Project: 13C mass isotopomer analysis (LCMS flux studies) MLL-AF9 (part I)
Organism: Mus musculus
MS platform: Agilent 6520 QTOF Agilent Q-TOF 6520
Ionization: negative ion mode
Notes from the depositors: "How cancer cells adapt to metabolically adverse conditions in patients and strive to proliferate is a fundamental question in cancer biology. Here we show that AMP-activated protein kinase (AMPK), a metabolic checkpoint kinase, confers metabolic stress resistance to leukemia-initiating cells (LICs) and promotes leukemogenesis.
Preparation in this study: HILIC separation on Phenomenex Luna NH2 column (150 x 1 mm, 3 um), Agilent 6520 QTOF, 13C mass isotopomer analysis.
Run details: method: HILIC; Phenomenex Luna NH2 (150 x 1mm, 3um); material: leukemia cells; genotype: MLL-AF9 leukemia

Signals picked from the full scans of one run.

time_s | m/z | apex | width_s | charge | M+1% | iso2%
188 | 433.307 | 1.3e3 | 14 | - | - | -
188 | 510.353 | 1.2e3 | 11 | - | - | -
188 | 335.291 | 1.2e3 | 10 | - | - | -
189 | 443.324 | 2.4e3 | 8 | - | - | -
189 | 407.351 | 2.2e3 | 13 | 1 | 35 | -
189 | 711.503 | 2.0e3 | 15 | - | - | -
189 | 342.246 | 1.7e3 | 9 | - | - | -
189 | 335.294 | 1.6e3 | 8 | - | - | -
189 | 371.285 | 1.2e3 | 12 | - | - | -
189 | 509.338 | 1.2e3 | 18 | - | - | -
190 | 309.278 | 4.0e3 | 11 | 1 | 26 | -
190 | 297.275 | 3.1e3 | 7 | - | - | -
190 | 743.519 | 2.4e3 | 8 | - | - | -
190 | 339.207 | 2.4e3 | 10 | - | - | -
190 | 786.531 | 1.4e3 | 42 | - | - | -
190 | 507.317 | 1.3e3 | 11 | - | - | -
190 | 809.542 | 1.2e3 | 15 | - | - | -
191 | 737.516 | 2.5e3 | 34 | - | - | -
191 | 792.556 | 2.5e3 | 40 | - | - | -
191 | 710.507 | 2.1e3 | 15 | - | - | -
191 | 836.569 | 2.0e3 | 46 | - | - | -
192 | 271.228 | 3.2e3 | 13 | - | - | -
192 | 493.334 | 2.5e3 | 14 | - | - | -
192 | 380.252 | 2.1e3 | 12 | - | - | -
192 | 544.374 | 2.0e3 | 18 | 1 | 39 | -
192 | 693.472 | 1.8e3 | 18 | 1 | 48 | -
192 | 633.486 | 1.6e3 | 30 | - | - | -
192 | 826.576 | 1.5e3 | 41 | - | - | -
192 | 807.533 | 1.2e3 | 24 | - | - | -
193 | 735.524 | 3.5e3 | 36 | - | - | -
193 | 389.297 | 3.0e3 | 52 | - | - | -
193 | 512.330 | 2.6e3 | 16 | 1 | 51 | -
193 | 409.271 | 2.0e3 | 16 | - | - | -
193 | 329.091 | 1.3e3 | 40 | - | - | -
193 | 355.317 | 1.2e3 | 10 | - | - | -
194 | 495.347 | 2.5e3 | 11 | - | - | -
194 | 689.433 | 1.6e3 | 14 | - | - | -
194 | 293.178 | 1.3e3 | 22 | - | - | -
194 | 337.310 | 1.2e3 | 9 | - | - | -
195 | 365.259 | 2.5e3 | 9 | - | - | -
195 | 181.053 | 2.3e3 | 15 | - | - | -
195 | 422.251 | 1.7e3 | 15 | - | - | -
195 | 665.439 | 1.4e3 | 13 | - | - | -
196 | 689.426 | 2.1e3 | 7 | - | - | -
196 | 359.118 | 1.7e3 | 38 | - | - | -
196 | 337.231 | 1.3e3 | 17 | - | - | -
196 | 317.216 | 1.3e3 | 8 | - | - | -
196 | 837.559 | 1.2e3 | 6 | - | - | -
196 | 468.318 | 1.2e3 | 7 | - | - | -
197 | 386.271 | 4.0e3 | 15 | - | - | -
197 | 743.501 | 3.2e3 | 15 | 1 | 55 | -
197 | 383.350 | 2.6e3 | 16 | - | - | -
197 | 691.453 | 2.1e3 | 10 | 1 | 50 | -
197 | 419.326 | 1.7e3 | 25 | - | - | -
197 | 799.556 | 1.4e3 | 17 | - | - | -
198 | 717.474 | 2.6e3 | 15 | - | - | -
198 | 267.232 | 1.9e3 | 15 | - | - | -
198 | 791.546 | 1.4e3 | 32 | - | - | -
198 | 479.175 | 1.4e3 | 31 | - | - | -
199 | 121.029 | 2.0e3 | 13 | - | - | -
199 | 134.046 | 1.6e3 | 25 | - | - | -
199 | 479.169 | 1.5e3 | 23 | - | - | -
199 | 778.538 | 1.5e3 | 17 | - | - | -
199 | 661.396 | 1.2e3 | 12 | - | - | -
200 | 727.544 | 4.4e3 | 91 | - | - | -
200 | 490.320 | 1.6e3 | 12 | - | - | -
200 | 403.312 | 1.3e3 | 22 | - | - | -
200 | 619.436 | 1.3e3 | 36 | - | - | -
200 | 781.530 | 1.2e3 | 15 | - | - | -
201 | 279.159 | 3.7e3 | 11 | - | - | -
201 | 258.057 | 2.2e3 | 42 | - | - | -
201 | 782.534 | 2.0e3 | 52 | 1 | 70 | -
201 | 239.127 | 2.0e3 | 15 | - | - | -
201 | 718.479 | 1.5e3 | 14 | - | - | -
201 | 427.326 | 1.4e3 | 19 | - | - | -
201 | 345.261 | 1.4e3 | 9 | - | - | -
202 | 280.052 | 2.1e3 | 23 | - | - | -
202 | 748.520 | 1.6e3 | 7 | - | - | -
203 | 464.320 | 1.6e3 | 6 | - | - | -
203 | 826.586 | 1.4e3 | 9 | - | - | -
204 | 724.509 | 1.4e3 | 31 | - | - | -
204 | 850.637 | 1.4e3 | 12 | - | - | -
204 | 710.518 | 1.3e3 | 9 | - | - | -
205 | 798.542 | 4.4e3 | 39 | - | - | -
205 | 242.077 | 3.4e3 | 30 | - | - | -
205 | 167.037 | 3.0e3 | 11 | - | - | -
205 | 474.385 | 2.4e3 | 32 | - | - | -
206 | 729.555 | 1.9e3 | 56 | - | - | -
206 | 557.287 | 1.4e3 | 16 | - | - | -
207 | 391.348 | 1.3e3 | 18 | - | - | -
207 | 271.152 | 1.3e3 | 14 | - | - | -
207 | 449.221 | 1.3e3 | 13 | - | - | -
207 | 674.501 | 1.2e3 | 12 | - | - | -
208 | 452.340 | 2.6e3 | 13 | - | - | -
208 | 447.133 | 2.0e3 | 14 | - | - | -
208 | 447.342 | 1.2e3 | 18 | - | - | -
208 | 704.545 | 1.2e3 | 16 | - | - | -
209 | 531.282 | 1.4e3 | 10 | 1 | 45 | 58
209 | 765.399 | 1.3e3 | 24 | - | - | -
209 | 633.493 | 1.2e3 | 9 | - | - | -
210 | 339.325 | 4.5e3 | 19 | 1 | 27 | -
210 | 216.035 | 4.5e3 | 47 | - | - | -
210 | 465.155 | 4.4e3 | 27 | - | - | -
210 | 759.534 | 3.2e3 | 25 | 1 | 50 | -
210 | 345.088 | 1.8e3 | 10 | - | - | -
210 | 531.274 | 1.6e3 | 14 | - | - | -
210 | 671.621 | 1.2e3 | 52 | - | - | -
211 | 445.127 | 1.9e3 | 14 | - | - | -
212 | 353.048 | 3.0e3 | 15 | - | - | -
212 | 733.530 | 1.8e3 | 15 | - | - | -
212 | 675.491 | 1.2e3 | 12 | - | - | -
213 | 714.481 | 3.4e3 | 28 | 1 | 47 | -
213 | 193.053 | 2.7e3 | 12 | - | - | -
213 | 849.630 | 1.5e3 | 12 | - | - | -
213 | 261.057 | 1.3e3 | 92 | - | - | -
214 | 740.492 | 3.4e3 | 12 | - | - | -
214 | 825.578 | 3.2e3 | 53 | - | - | -
214 | 355.203 | 2.7e3 | 11 | - | - | -
215 | 319.226 | 3.1e3 | 15 | - | - | -
215 | 369.240 | 2.0e3 | 41 | - | - | -
215 | 245.041 | 1.9e3 | 34 | - | - | -
215 | 508.275 | 1.7e3 | 16 | - | - | -
215 | 763.528 | 1.4e3 | 37 | - | - | -
216 | 443.233 | 2.0e3 | 17 | - | - | -
216 | 723.510 | 1.8e3 | 38 | - | - | -
216 | 888.557 | 1.3e3 | 19 | - | - | -
217 | 218.032 | 2.0e3 | 47 | - | - | -
217 | 481.260 | 1.3e3 | 11 | - | - | -
217 | 899.527 | 1.2e3 | 39 | - | - | -
218 | 299.257 | 4.1e3 | 20 | - | - | -
218 | 740.490 | 4.0e3 | 38 | - | - | -
219 | 326.033 | 1.6e3 | 27 | - | - | -
220 | 481.254 | 1.9e3 | 16 | - | - | -
220 | 383.291 | 1.5e3 | 15 | - | - | -
220 | 819.619 | 1.3e3 | 19 | - | - | -
220 | 274.051 | 1.3e3 | 61 | - | - | -
221 | 758.531 | 3.6e3 | 54 | - | - | -
221 | 741.492 | 1.7e3 | 32 | - | - | -
221 | 445.133 | 1.7e3 | 9 | - | - | -
221 | 687.411 | 1.2e3 | 15 | - | - | -
222 | 309.173 | 1.9e3 | 11 | - | - | -
222 | 335.229 | 1.6e3 | 10 | - | - | -
222 | 688.489 | 1.4e3 | 20 | - | - | -
223 | 762.523 | 3.0e3 | 42 | - | - | -
223 | 814.530 | 2.6e3 | 55 | - | - | -
223 | 309.170 | 2.3e3 | 19 | - | - | -
223 | 365.249 | 1.6e3 | 65 | - | - | -
223 | 815.519 | 1.2e3 | 12 | - | - | -
224 | 739.490 | 4.4e3 | 34 | - | - | -
224 | 767.513 | 1.9e3 | 61 | - | - | -
225 | 271.099 | 3.0e3 | 39 | - | - | -
225 | 842.613 | 1.7e3 | 5 | - | - | -
226 | 693.470 | 3.4e3 | 19 | 1 | 57 | 26
226 | 463.351 | 2.0e3 | 30 | - | - | -
227 | 780.521 | 2.8e3 | 28 | 1 | 56 | -
228 | 806.543 | 3.0e3 | 24 | 1 | 56 | -
228 | 295.225 | 2.5e3 | 18 | - | - | -
228 | 284.089 | 1.6e3 | 31 | - | - | -
229 | 721.500 | 3.8e3 | 30 | - | - | -
229 | 788.530 | 3.3e3 | 53 | - | - | -
229 | 712.480 | 3.3e3 | 15 | - | - | -
229 | 467.170 | 1.6e3 | 12 | - | - | -
229 | 792.549 | 1.4e3 | 10 | - | - | -
231 | 864.539 | 2.2e3 | 38 | 1 | 79 | 55
232 | 185.153 | 3.7e3 | 22 | - | - | -
232 | 399.056 | 1.7e3 | 6 | - | - | -
232 | 311.161 | 1.2e3 | 27 | - | - | -
233 | 89.025 | 1.5e3 | 12 | - | - | -
233 | 309.176 | 1.5e3 | 8 | - | - | -
233 | 168.066 | 1.3e3 | 22 | - | - | -
233 | 388.825 | 1.3e3 | 38 | - | - | -
234 | 789.540 | 1.8e3 | 34 | - | - | -
234 | 893.541 | 1.3e3 | 29 | - | - | -
235 | 389.300 | 2.8e3 | 95 | - | - | -
235 | 271.226 | 2.4e3 | 26 | - | - | -
235 | 722.507 | 1.7e3 | 34 | - | - | -
236 | 293.175 | 3.2e3 | 24 | - | - | -
236 | 445.134 | 1.6e3 | 13 | - | - | -
236 | 815.528 | 1.5e3 | 28 | - | - | -
237 | 765.506 | 4.1e3 | 54 | - | - | -
237 | 334.082 | 2.1e3 | 34 | - | - | -
237 | 901.543 | 2.0e3 | 53 | - | - | -
237 | 875.528 | 1.4e3 | 35 | - | - | -
238 | 326.037 | 1.3e3 | 9 | - | - | -
239 | 267.160 | 3.2e3 | 21 | - | - | -
239 | 463.339 | 2.5e3 | 9 | - | - | -
240 | 766.507 | 4.2e3 | 52 | - | - | -
240 | 877.543 | 2.3e3 | 44 | - | - | -
240 | 851.534 | 1.5e3 | 36 | 1 | 58 | -
240 | 710.550 | 1.4e3 | 32 | - | - | -
240 | 151.039 | 1.3e3 | 23 | - | - | -
240 | 136.017 | 1.2e3 | 11 | - | - | -
241 | 369.237 | 1.3e3 | 9 | - | - | -
241 | 151.041 | 1.2e3 | 14 | - | - | -
241 | 136.014 | 1.2e3 | 7 | - | - | -
243 | 997.013 | 2.6e3 | 6 | - | - | -
243 | 515.147 | 1.9e3 | 19 | - | - | -
243 | 313.236 | 1.5e3 | 26 | - | - | -
243 | 864.556 | 1.4e3 | 14 | - | - | -
243 | 130.190 | 1.2e3 | 12 | - | - | -
243 | 441.326 | 1.2e3 | 16 | - | - | -
245 | 463.345 | 3.1e3 | 10 | - | - | -
245 | 487.397 | 2.0e3 | 12 | - | - | -
245 | 687.607 | 1.4e3 | 15 | - | - | -
246 | 799.548 | 2.3e3 | 75 | - | - | -
246 | 138.019 | 1.9e3 | 17 | - | - | -
246 | 842.530 | 1.5e3 | 9 | - | - | -
248 | 368.360 | 1.8e3 | 29 | - | - | -
248 | 674.508 | 1.7e3 | 36 | - | - | -
250 | 719.221 | 1.5e3 | 14 | - | - | -
250 | 855.504 | 1.4e3 | 32 | - | - | -
251 | 465.346 | 1.6e3 | 14 | - | - | -
251 | 211.080 | 1.4e3 | 25 | - | - | -
251 | 388.820 | 1.2e3 | 6 | - | - | -
251 | 403.333 | 1.2e3 | 11 | - | - | -
253 | 289.059 | 2.3e3 | 66 | - | - | -
254 | 158.126 | 3.4e3 | 28 | - | - | -
254 | 793.521 | 1.3e3 | 40 | - | - | -
255 | 740.515 | 2.6e3 | 8 | - | - | -
255 | 465.341 | 1.7e3 | 11 | - | - | -
255 | 187.132 | 1.3e3 | 37 | - | - | -
255 | 311.159 | 1.3e3 | 8 | - | - | -
255 | 124.991 | 1.2e3 | 13 | - | - | -
256 | 390.824 | 1.4e3 | 67 | - | - | -
256 | 847.639 | 1.3e3 | 7 | - | - | -
257 | 369.239 | 1.7e3 | 15 | - | - | -
257 | 687.590 | 1.6e3 | 8 | - | - | -
257 | 271.150 | 1.5e3 | 26 | - | - | -
257 | 810.530 | 1.3e3 | 60 | - | - | -
258 | 842.540 | 1.5e3 | 15 | - | - | -
258 | 717.431 | 1.2e3 | 7 | - | - | -
259 | 791.520 | 3.1e3 | 51 | - | - | -
259 | 373.196 | 1.6e3 | 32 | - | - | -
259 | 794.308 | 1.4e3 | 45 | - | - | -
260 | 467.165 | 3.0e3 | 33 | - | - | -
260 | 275.053 | 1.6e3 | 59 | - | - | -
260 | 674.495 | 1.3e3 | 31 | - | - | -
261 | 526.144 | 2.2e3 | 52 | - | - | -
261 | 841.539 | 2.0e3 | 36 | - | - | -
261 | 221.080 | 1.4e3 | 25 | - | - | -
262 | 371.199 | 4.1e3 | 27 | 1 | 27 | -
262 | 293.175 | 1.3e3 | 41 | - | - | -
262 | 904.562 | 1.2e3 | 35 | - | - | -
262 | 272.104 | 1.2e3 | 40 | - | - | -
263 | 879.561 | 2.1e3 | 44 | - | - | -
263 | 706.631 | 1.9e3 | 64 | - | - | -
263 | 655.511 | 1.2e3 | 31 | - | - | -
263 | 699.497 | 1.2e3 | 15 | - | - | -
264 | 702.545 | 2.2e3 | 28 | - | - | -
265 | 207.011 | 2.2e3 | 19 | - | - | -
265 | 814.549 | 1.9e3 | 24 | - | - | -
265 | 805.489 | 1.4e3 | 33 | - | - | -
265 | 213.147 | 1.3e3 | 18 | - | - | -
265 | 794.560 | 1.3e3 | 14 | - | - | -
265 | 820.608 | 1.2e3 | 21 | - | - | -
266 | 659.198 | 2.5e3 | 56 | 1 | 63 | -
266 | 867.542 | 2.3e3 | 46 | - | - | -
266 | 831.504 | 1.9e3 | 31 | - | - | -
266 | 701.517 | 1.8e3 | 23 | - | - | -
266 | 360.120 | 1.4e3 | 36 | - | - | -
267 | 792.522 | 3.1e3 | 53 | - | - | -
267 | 286.100 | 2.1e3 | 55 | - | - | -
267 | 117.033 | 1.2e3 | 25 | - | - | -
267 | 468.160 | 1.2e3 | 20 | - | - | -
268 | 211.085 | 1.9e3 | 7 | - | - | -
268 | 793.307 | 1.7e3 | 71 | - | - | -
268 | 243.193 | 1.3e3 | 19 | - | - | -
269 | 359.116 | 3.3e3 | 72 | - | - | -
269 | 345.096 | 2.8e3 | 18 | - | - | -
269 | 74.007 | 2.6e3 | 24 | - | - | -
269 | 903.559 | 2.1e3 | 35 | - | - | -
269 | 408.157 | 1.4e3 | 45 | - | - | -
269 | 227.199 | 1.4e3 | 45 | - | - | -
269 | 539.141 | 1.3e3 | 53 | - | - | -
269 | 690.635 | 1.2e3 | 60 | - | - | -
270 | 467.157 | 2.9e3 | 9 | - | - | -
270 | 882.523 | 2.3e3 | 47 | - | - | -
271 | 700.524 | 1.9e3 | 46 | - | - | -
271 | 701.534 | 1.7e3 | 7 | - | - | -
271 | 369.234 | 1.6e3 | 36 | - | - | -
271 | 765.509 | 1.6e3 | 18 | - | - | -
271 | 258.922 | 1.5e3 | 6 | - | - | -
271 | 703.535 | 1.3e3 | 63 | - | - | -
272 | 290.102 | 3.0e3 | 26 | - | - | -
272 | 480.174 | 2.2e3 | 63 | 1 | 47 | -
272 | 291.099 | 1.5e3 | 12 | - | - | -
272 | 602.237 | 1.4e3 | 22 | - | - | -
272 | 527.144 | 1.3e3 | 52 | - | - | -
273 | 880.560 | 1.3e3 | 52 | - | - | -
273 | 275.056 | 1.2e3 | 12 | - | - | -
273 | 662.537 | 1.2e3 | 83 | - | - | -
274 | 881.522 | 4.2e3 | 44 | - | - | -
274 | 868.547 | 1.2e3 | 77 | - | - | -
275 | 479.173 | 4.4e3 | 61 | - | - | -
275 | 601.232 | 2.8e3 | 65 | - | - | -
275 | 371.067 | 2.2e3 | 28 | - | - | -
275 | 907.537 | 1.6e3 | 31 | 1 | 66 | -
275 | 167.107 | 1.2e3 | 24 | - | - | -
276 | 173.117 | 2.5e3 | 35 | - | - | -
276 | 159.102 | 1.8e3 | 33 | - | - | -
276 | 666.605 | 1.5e3 | 13 | - | - | -
276 | 223.027 | 1.3e3 | 35 | - | - | -
277 | 321.074 | 2.1e3 | 71 | - | - | -
277 | 621.290 | 2.1e3 | 73 | - | - | -
277 | 277.154 | 1.7e3 | 25 | - | - | -
277 | 291.100 | 1.4e3 | 21 | - | - | -
277 | 171.059 | 1.2e3 | 26 | - | - | -
278 | 211.092 | 3.7e3 | 13 | - | - | -
278 | 235.179 | 3.6e3 | 71 | - | - | -
278 | 716.442 | 2.5e3 | 32 | - | - | -
278 | 365.253 | 1.2e3 | 30 | - | - | -
278 | 311.156 | 1.2e3 | 6 | - | - | -
278 | 347.093 | 1.2e3 | 22 | - | - | -
279 | 717.435 | 2.6e3 | 30 | - | - | -
279 | 546.446 | 1.2e3 | 55 | - | - | -
279 | 331.100 | 1.2e3 | 15 | - | - | -
279 | 395.092 | 1.2e3 | 60 | - | - | -
280 | 491.340 | 4.9e3 | 35 | 1 | 44 | -
280 | 211.094 | 3.6e3 | 19 | - | - | -
280 | 687.557 | 2.5e3 | 14 | - | - | -
280 | 719.216 | 1.7e3 | 53 | - | - | -
282 | 467.157 | 2.2e3 | 10 | - | - | -
282 | 171.101 | 1.8e3 | 19 | - | - | -
282 | 766.516 | 1.6e3 | 7 | - | - | -
283 | 147.044 | 2.0e3 | 22 | - | - | -
284 | 271.154 | 1.4e3 | 7 | - | - | -
285 | 544.448 | 2.5e3 | 72 | - | - | -
285 | 345.097 | 2.2e3 | 19 | - | - | -
285 | 786.517 | 1.4e3 | 49 | - | - | -
287 | 794.562 | 1.4e3 | 22 | - | - | -
287 | 688.571 | 1.2e3 | 8 | - | - | -
288 | 501.414 | 2.8e3 | 62 | 1 | 29 | -
288 | 792.531 | 1.7e3 | 19 | - | - | -
289 | 527.314 | 1.4e3 | 45 | - | - | -
290 | 145.086 | 3.3e3 | 23 | - | - | -
290 | 819.532 | 2.2e3 | 47 | - | - | -
290 | 764.521 | 1.7e3 | 10 | - | - | -
293 | 468.152 | 2.4e3 | 25 | - | - | -
294 | 620.290 | 2.9e3 | 36 | - | - | -
295 | 129.091 | 2.2e3 | 55 | - | - | -
295 | 841.556 | 1.7e3 | 29 | - | - | -
297 | 388.823 | 1.4e3 | 43 | - | - | -
297 | 709.606 | 1.3e3 | 33 | - | - | -
298 | 836.532 | 1.4e3 | 7 | - | - | -
299 | 753.549 | 1.5e3 | 37 | - | - | -
301 | 820.608 | 1.5e3 | 13 | - | - | -
301 | 326.031 | 1.3e3 | 7 | - | - | -
302 | 798.537 | 2.3e3 | 46 | - | - | -
302 | 546.128 | 1.5e3 | 29 | - | - | -
303 | 148.043 | 3.1e3 | 29 | - | - | -
303 | 781.503 | 2.2e3 | 12 | - | - | -
303 | 61.988 | 2.0e3 | 29 | - | - | -
303 | 662.227 | 1.7e3 | 22 | 1 | 60 | -
304 | 764.552 | 2.0e3 | 9 | - | - | -
304 | 841.553 | 1.7e3 | 8 | - | - | -
305 | 797.528 | 4.4e3 | 46 | - | - | -
305 | 842.550 | 1.6e3 | 8 | - | - | -
305 | 779.535 | 1.5e3 | 7 | - | - | -
305 | 572.463 | 1.3e3 | 51 | - | - | -
306 | 886.577 | 2.5e3 | 16 | - | - | -
307 | 465.159 | 4.4e3 | 10 | - | - | -
307 | 345.092 | 1.8e3 | 8 | - | - | -
307 | 780.531 | 1.6e3 | 26 | - | - | -
307 | 754.545 | 1.5e3 | 33 | - | - | -
307 | 844.627 | 1.3e3 | 19 | - | - | -
308 | 571.466 | 1.7e3 | 42 | - | - | -
308 | 724.505 | 1.5e3 | 44 | 1 | 55 | -
308 | 849.644 | 1.3e3 | 16 | - | - | -
309 | 595.287 | 4.1e3 | 38 | - | - | -
309 | 800.546 | 3.6e3 | 45 | - | - | -
309 | 781.498 | 2.4e3 | 28 | - | - | -
309 | 329.092 | 1.5e3 | 124 | - | - | -
309 | 796.545 | 1.5e3 | 17 | - | - | -
309 | 818.619 | 1.3e3 | 6 | - | - | -
309 | 149.986 | 1.3e3 | 19 | - | - | -
310 | 702.534 | 2.2e3 | 22 | - | - | -
311 | 699.499 | 1.7e3 | 30 | - | - | -
311 | 799.545 | 1.5e3 | 41 | - | - | -
311 | 821.542 | 1.5e3 | 14 | - | - | -
312 | 585.337 | 4.3e3 | 38 | - | - | -
312 | 620.474 | 2.3e3 | 38 | - | - | -
312 | 282.084 | 1.2e3 | 34 | - | - | -
313 | 841.545 | 2.0e3 | 25 | - | - | -
313 | 377.086 | 1.6e3 | 59 | - | - | -
313 | 264.057 | 1.4e3 | 28 | - | - | -
314 | 572.291 | 2.7e3 | 44 | - | - | -
314 | 326.036 | 1.3e3 | 14 | - | - | -
315 | 570.464 | 3.5e3 | 38 | - | - | -
315 | 887.600 | 2.2e3 | 27 | - | - | -
315 | 662.532 | 1.4e3 | 8 | - | - | -
315 | 580.081 | 1.2e3 | 18 | - | - | -
316 | 583.324 | 1.6e3 | 44 | - | - | -
317 | 478.373 | 3.9e3 | 40 | - | - | -
317 | 886.585 | 3.3e3 | 31 | - | - | -
317 | 179.055 | 3.2e3 | 54 | - | - | -
317 | 125.017 | 2.7e3 | 32 | - | - | -
317 | 327.030 | 2.7e3 | 14 | - | - | -
317 | 369.240 | 2.5e3 | 22 | - | - | -
317 | 289.058 | 2.0e3 | 24 | - | - | -
317 | 713.187 | 1.7e3 | 257 | - | - | -
